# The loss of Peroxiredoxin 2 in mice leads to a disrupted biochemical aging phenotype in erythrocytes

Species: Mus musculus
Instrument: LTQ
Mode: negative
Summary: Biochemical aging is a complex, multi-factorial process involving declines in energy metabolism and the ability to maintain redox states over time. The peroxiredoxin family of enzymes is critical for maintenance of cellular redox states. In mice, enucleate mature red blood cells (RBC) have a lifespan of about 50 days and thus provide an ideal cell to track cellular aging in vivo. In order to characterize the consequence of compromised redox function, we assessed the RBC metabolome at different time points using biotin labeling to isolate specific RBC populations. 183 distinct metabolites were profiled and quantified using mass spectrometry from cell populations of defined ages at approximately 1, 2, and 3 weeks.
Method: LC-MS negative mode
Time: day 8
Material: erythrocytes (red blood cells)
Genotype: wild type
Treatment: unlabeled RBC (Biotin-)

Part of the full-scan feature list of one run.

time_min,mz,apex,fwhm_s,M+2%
5.52,887.2,4.6e3,3,-
5.53,420.5,9.1e3,7,-
5.53,371.2,7.9e3,2,-
5.53,258.7,7.6e3,3,-
5.53,326.4,7.5e3,4,-
5.53,449.4,6.5e3,6,-
5.53,310.6,6.4e3,6,-
5.53,538.6,6.3e3,6,-
5.53,114.2,6.1e3,11,-
5.53,796.3,6.0e3,6,-
5.53,265.3,5.1e3,5,-
5.53,561.4,4.5e3,3,-
5.53,861.8,3.8e3,5,-
5.53,298.4,1.2e4,5,-
5.53,377.2,1.0e4,3,-
5.53,483.1,7.4e3,3,-
5.53,378.2,6.9e3,3,-
5.53,338.5,6.5e3,1,-
5.53,709.3,5.0e3,3,-
5.53,160.2,5.0e3,7,-
5.53,237.3,4.2e3,6,-
5.54,622.7,6.6e3,6,-
5.54,823.2,4.5e3,3,-
5.54,462.4,4.2e3,3,-
5.54,668.7,2.9e3,2,-
5.54,819.3,1.1e4,6,-
5.54,393.6,7.2e3,2,-
5.54,178.3,4.8e3,7,-
5.54,843.9,4.3e3,1,-
5.54,617.4,4.3e3,2,-
5.54,681.7,3.8e3,8,-
5.54,503.3,3.8e3,7,-
5.54,888.2,3.6e3,2,-
5.54,676.7,3.3e3,5,-
5.54,515.5,2.4e3,3,-
5.54,890.4,2.4e3,2,-
5.55,594.4,7.5e3,3,-
5.55,442.9,6.3e3,2,-
5.55,845.9,6.0e3,4,-
5.55,385.9,5.6e3,4,-
5.55,689.0,5.2e3,3,-
5.55,428.2,4.4e3,4,-
5.55,842.1,4.3e3,3,-
5.55,901.7,4.1e3,6,-
5.55,528.6,3.8e3,4,-
5.55,362.3,3.2e3,2,-
5.55,802.4,2.2e3,3,-
5.55,777.3,2.2e3,4,-
5.55,336.5,2.1e3,3,-
5.56,649.7,8.6e3,5,-
5.56,201.2,8.0e3,5,-
5.56,731.6,7.0e3,9,-
5.56,370.6,6.5e3,7,-
5.56,857.0,4.9e3,4,-
5.56,886.2,3.4e3,4,-
5.56,768.5,2.9e3,3,-
5.56,372.2,1.1e4,2,-
5.56,678.6,6.6e3,3,-
5.56,811.4,4.9e3,7,-
5.56,471.3,4.4e3,4,-
5.56,661.6,4.3e3,4,-
5.56,667.0,4.2e3,3,-
5.56,701.5,4.1e3,3,-
5.57,208.2,1.2e4,5,-
5.57,877.7,9.0e3,8,-
5.57,868.1,8.4e3,4,-
5.57,720.5,7.8e3,2,-
5.57,147.2,7.7e3,12,-
5.57,883.0,7.4e3,5,-
5.57,750.5,6.9e3,7,-
5.57,690.5,6.6e3,2,-
5.57,470.0,5.9e3,3,-
5.57,457.5,5.1e3,3,-
5.57,177.2,4.9e3,4,-
5.57,408.2,4.8e3,3,-
5.57,752.6,4.2e3,3,-
5.57,454.6,3.6e3,3,-
5.58,561.6,1.0e4,10,-
5.58,375.2,9.6e3,6,-
5.58,392.4,9.3e3,5,-
5.58,644.6,6.7e3,10,-
5.58,856.3,5.4e3,4,-
5.58,845.3,4.8e3,6,-
5.58,889.9,4.5e3,3,-
5.58,662.5,4.3e3,2,-
5.58,218.2,3.0e3,5,-
5.58,565.5,1.9e3,2,-
5.58,860.0,7.6e3,4,-
5.58,450.4,7.2e3,2,-
5.58,645.6,6.9e3,2,-
5.58,556.2,4.6e3,10,-
5.58,905.8,4.1e3,3,-
5.58,887.5,2.9e3,2,-
5.58,779.6,2.8e3,3,-
5.59,441.4,1.2e4,2,-
5.59,407.4,1.1e4,5,-
5.59,656.1,4.3e3,2,-
5.59,872.4,4.1e3,4,-
5.59,619.6,3.8e3,4,-
5.59,803.3,3.7e3,3,-
5.59,855.3,3.3e3,2,-
5.59,546.4,3.2e3,9,-
5.59,467.4,3.1e3,3,-
5.60,621.6,8.1e3,6,-
5.60,358.6,6.8e3,3,-
5.60,732.5,6.4e3,3,-
5.60,552.1,5.9e3,4,-
5.60,440.3,5.6e3,7,-
5.60,493.1,4.5e3,3,-
5.60,465.6,4.3e3,2,-
5.60,156.1,3.0e3,3,-
5.60,667.5,2.7e3,2,-
5.60,563.5,2.5e3,2,-
5.60,182.2,1.0e4,9,-
5.60,889.0,9.5e3,3,-
5.60,773.5,8.2e3,8,-
5.60,822.2,7.4e3,4,-
5.60,382.7,6.3e3,4,-
5.60,479.3,5.4e3,7,-
5.60,142.2,3.0e3,5,-
5.61,448.4,1.2e4,2,-
5.61,181.0,1.2e4,2,-
5.61,527.5,1.0e4,3,-
5.61,236.3,9.7e3,2,-
5.61,126.2,7.0e3,4,-
5.61,130.2,6.7e3,6,-
5.61,723.6,6.1e3,6,-
5.61,490.6,4.7e3,4,-
5.61,545.4,4.5e3,5,-
5.62,505.6,1.3e4,2,-
5.62,792.4,1.1e4,4,-
5.62,125.1,1.1e4,7,-
5.62,742.6,1.0e4,4,-
5.62,594.8,1.0e4,2,-
5.62,431.2,1.0e4,3,-
5.62,838.7,9.1e3,4,-
5.62,844.3,7.9e3,5,-
5.62,197.1,7.4e3,3,-
5.62,265.3,5.7e3,6,-
5.62,204.2,5.1e3,13,-
5.62,434.5,1.4e4,2,-
5.62,878.3,1.3e4,3,-
5.62,484.8,1.3e4,2,-
5.62,139.1,1.2e4,2,-
5.62,602.6,1.0e4,2,-
5.62,616.2,9.2e3,3,-
5.62,522.5,9.2e3,3,-
5.62,541.4,7.0e3,3,-
5.62,452.5,6.4e3,5,-
5.62,408.5,6.3e3,5,-
5.62,220.3,6.0e3,2,-
5.62,539.6,5.6e3,4,-
5.62,854.1,5.0e3,4,-
5.63,228.4,1.3e4,4,-
5.63,246.2,1.0e4,2,-
5.63,690.2,9.3e3,2,-
5.63,842.3,7.5e3,9,-
5.63,410.5,7.0e3,7,-
5.63,420.9,7.0e3,3,-
5.63,588.2,5.5e3,4,-
5.64,651.7,1.3e4,2,-
5.64,529.4,1.0e4,4,-
5.64,595.5,8.5e3,3,-
5.64,108.1,7.8e3,3,-
5.64,715.9,7.2e3,3,-
5.64,438.4,4.9e3,3,-
5.64,775.2,4.6e3,4,-
5.64,558.4,4.4e3,8,-
5.64,498.4,3.7e3,7,-
5.64,736.5,3.0e3,2,-
5.64,719.6,1.3e4,3,-
5.64,211.2,1.3e4,7,-
5.64,422.4,1.1e4,3,-
5.64,483.5,8.1e3,5,-
5.64,836.8,7.1e3,2,-
5.64,443.2,7.1e3,4,-
5.64,425.4,6.8e3,5,-
5.64,412.6,5.7e3,4,-
5.64,592.2,3.2e3,4,-
5.65,629.0,1.1e4,4,-
5.65,876.9,1.1e4,2,-
5.65,195.3,9.9e3,3,-
5.65,424.5,9.6e3,2,-
5.65,869.1,8.8e3,9,-
5.65,862.5,7.8e3,4,-
5.65,887.6,6.2e3,4,-
5.65,534.7,5.7e3,3,-
5.65,615.3,5.5e3,5,-
5.65,596.8,5.3e3,5,-
5.65,264.3,5.0e3,6,-
5.65,484.1,4.4e3,6,-
5.65,376.1,3.6e3,3,-
5.66,535.5,1.0e4,3,-
5.66,600.4,1.0e4,4,-
5.66,810.2,9.9e3,3,-
5.66,116.2,6.2e3,9,-
5.66,237.2,5.7e3,3,-
5.66,688.1,5.7e3,2,-
5.66,225.4,4.1e3,2,-
5.66,505.6,1.3e4,2,-
5.66,660.6,9.0e3,6,-
5.66,796.2,8.2e3,11,-
5.66,303.3,7.7e3,6,-
5.66,111.1,6.7e3,4,-
5.66,520.6,6.3e3,2,-
5.66,429.3,6.2e3,2,-
5.66,437.5,5.9e3,3,-
5.66,287.5,4.9e3,4,-
5.66,613.3,4.8e3,2,-
5.66,610.4,4.6e3,11,-
5.66,307.3,4.5e3,4,-
5.66,466.2,4.5e3,3,-
5.66,268.5,4.0e3,5,-
5.66,730.6,3.4e3,3,-
5.66,680.9,3.2e3,3,-
5.67,222.2,1.1e4,2,-
5.67,506.4,1.0e4,3,-
5.67,857.3,8.9e3,8,-
5.67,398.6,6.5e3,3,-
5.67,465.2,5.7e3,5,-
5.67,223.1,5.1e3,5,-
5.67,677.3,4.4e3,7,-
5.67,720.5,4.3e3,3,-
5.67,289.2,3.0e3,3,-
5.68,475.5,8.8e3,6,-
5.68,349.3,7.7e3,4,-
5.68,386.3,5.7e3,4,-
5.68,374.5,5.4e3,9,-
5.68,463.8,5.2e3,3,-
5.68,250.3,4.8e3,2,-
5.68,904.5,4.5e3,3,-
5.68,274.1,2.8e3,3,-
5.68,662.6,9.8e3,2,-
5.68,779.2,5.9e3,3,-
5.68,383.3,5.8e3,3,-
5.68,397.5,5.7e3,3,-
5.68,298.4,5.4e3,3,-
5.68,888.7,5.4e3,3,-
5.68,426.4,4.5e3,5,-
5.68,552.6,4.0e3,3,-
5.68,542.2,3.8e3,3,-
5.68,384.4,3.8e3,18,-
5.68,457.4,3.6e3,3,-
5.68,223.4,3.3e3,3,-
5.68,594.7,3.0e3,4,-
5.68,247.3,2.9e3,4,-
5.69,407.4,1.3e4,3,-
5.69,497.6,1.2e4,4,-
5.69,359.4,1.2e4,3,-
5.69,441.5,1.1e4,2,-
5.69,763.4,1.1e4,3,-
5.69,259.0,9.2e3,11,-
5.69,845.5,8.9e3,4,-
5.69,527.6,7.9e3,4,-
5.69,442.4,5.5e3,6,-
5.69,378.4,5.2e3,6,-
5.69,472.3,5.0e3,5,-
5.69,461.3,4.4e3,2,-
5.69,770.5,3.3e3,5,-
5.70,469.3,1.3e4,2,-
5.70,369.3,1.0e4,8,-
5.70,513.5,1.0e4,3,-
5.70,883.4,7.9e3,3,-
5.70,561.6,7.3e3,3,-
5.70,380.3,7.2e3,3,-
5.70,323.3,5.7e3,5,-
5.70,538.6,4.8e3,13,-
5.70,238.3,4.7e3,9,-
5.70,694.1,4.4e3,5,-
5.70,275.1,4.2e3,6,-
5.70,843.2,3.9e3,3,-
5.70,456.3,3.8e3,5,-
5.70,326.5,7.2e3,6,-
5.70,740.6,6.9e3,3,-
5.70,474.7,5.3e3,5,-
5.70,302.5,5.2e3,4,-
5.70,234.2,4.5e3,9,-
5.70,679.1,4.3e3,2,-
5.70,401.5,4.2e3,3,-
5.70,504.9,3.9e3,6,-
5.70,870.9,3.1e3,5,-
5.70,706.8,2.4e3,5,-
5.71,471.4,5.4e3,3,-
5.71,639.7,5.0e3,9,-
5.71,545.6,3.4e3,5,-
5.72,836.4,1.0e4,5,-
5.72,176.1,5.5e3,8,-
5.72,455.5,4.7e3,4,-
5.72,385.5,4.0e3,4,-
5.72,273.3,3.7e3,5,-
5.72,661.5,3.3e3,5,-
5.72,905.7,2.1e3,4,-
5.72,863.9,2.0e3,2,-
5.72,675.6,2.0e3,4,-
5.73,680.4,3.7e3,3,-
5.73,689.1,3.6e3,3,-
5.73,262.5,3.3e3,4,-
5.73,597.4,3.1e3,3,-
5.73,466.5,2.8e3,3,-
5.73,434.2,2.3e3,4,-
5.73,613.2,2.2e3,6,-
5.73,575.4,1.8e3,2,-
5.73,886.3,8.6e3,3,-
5.73,244.2,7.0e3,6,-
5.73,399.3,5.3e3,3,-
5.73,427.4,5.1e3,2,-
5.73,196.1,4.9e3,2,-
5.73,391.3,4.4e3,5,-
5.73,396.8,4.1e3,2,-
5.73,366.4,3.0e3,2,-
5.74,419.8,7.7e3,3,-
5.74,439.4,7.3e3,5,-
5.74,562.7,4.8e3,8,-
5.74,370.5,4.3e3,2,-
5.74,891.2,4.0e3,8,-
5.74,554.3,3.7e3,2,-
5.74,676.4,2.6e3,3,-
5.74,531.9,1.8e3,3,-
5.74,402.3,9.9e3,4,-
5.74,793.5,9.7e3,4,-
5.74,843.9,8.4e3,5,-
5.74,889.7,8.2e3,5,-
5.74,328.8,7.7e3,5,-
5.74,741.6,5.7e3,10,-
5.74,294.3,5.4e3,3,-
5.74,343.4,5.3e3,4,-
5.74,849.3,4.8e3,15,-
5.74,823.1,4.0e3,6,-
5.74,878.6,3.3e3,5,-
5.74,737.4,3.0e3,2,-
5.74,438.6,2.5e3,2,-
5.74,714.6,2.4e3,5,-
5.75,270.4,9.9e3,5,-
5.75,381.4,7.8e3,5,-
5.75,226.1,4.0e3,5,-
5.75,577.7,2.7e3,4,-
5.76,888.3,7.4e3,7,-
5.76,436.2,7.4e3,2,-
5.76,141.1,6.9e3,14,-
5.76,338.6,5.8e3,7,-
5.76,512.8,5.8e3,3,-
5.76,667.1,5.6e3,4,-
5.76,678.7,5.0e3,3,-
5.76,687.3,4.1e3,3,-
5.76,612.0,3.9e3,5,-
5.76,696.7,3.6e3,3,-
5.76,701.5,3.3e3,5,-
5.76,495.4,3.0e3,4,-
5.76,500.0,2.7e3,3,-
5.77,236.3,1.1e4,8,-
5.77,507.7,1.1e4,3,-
5.77,313.3,1.1e4,6,-
5.77,251.3,6.6e3,13,-
5.77,474.4,5.5e3,6,-
5.77,660.9,5.5e3,4,-
5.77,623.7,5.4e3,4,-
5.77,863.4,5.3e3,2,-
5.77,465.2,5.1e3,5,-
5.77,265.3,4.1e3,28,-
5.77,653.6,3.0e3,4,-
5.77,859.2,1.0e4,3,-
5.77,392.6,9.7e3,16,-
5.77,579.5,6.7e3,3,-
5.77,521.1,5.9e3,4,-
5.77,508.3,5.4e3,13,-
5.77,902.7,4.8e3,5,-
5.77,732.6,3.8e3,11,-
5.77,640.6,2.9e3,5,-
5.78,773.6,1.3e4,12,-
5.78,483.5,8.9e3,2,-
5.78,837.3,6.7e3,7,-
5.78,505.4,6.1e3,4,-
5.78,160.1,5.9e3,11,-
5.78,691.2,5.8e3,5,-
5.78,690.0,4.5e3,5,-
5.78,681.4,4.5e3,4,-
5.78,743.7,3.4e3,3,-
5.78,702.6,1.9e3,3,-
5.79,740.5,1.2e4,9,-
5.79,484.1,8.4e3,3,-
5.79,358.4,5.9e3,5,-
5.79,499.1,5.8e3,2,-
5.79,235.3,5.6e3,7,-
5.79,596.1,5.6e3,4,-
5.79,629.3,4.4e3,10,-
5.79,540.8,3.6e3,2,-
5.79,688.2,3.5e3,8,-
5.79,692.7,3.3e3,3,-
5.79,705.8,3.2e3,3,-
5.79,537.5,1.1e4,9,-
5.79,787.5,1.1e4,5,-
5.79,300.4,6.9e3,5,-
5.79,467.1,6.5e3,7,-
5.79,890.2,6.2e3,14,-
5.79,476.5,6.2e3,6,-
5.79,395.2,5.0e3,6,-
5.79,376.6,4.4e3,4,-
5.79,338.4,4.4e3,3,-
5.79,542.7,4.1e3,2,-
5.79,824.2,3.8e3,10,-
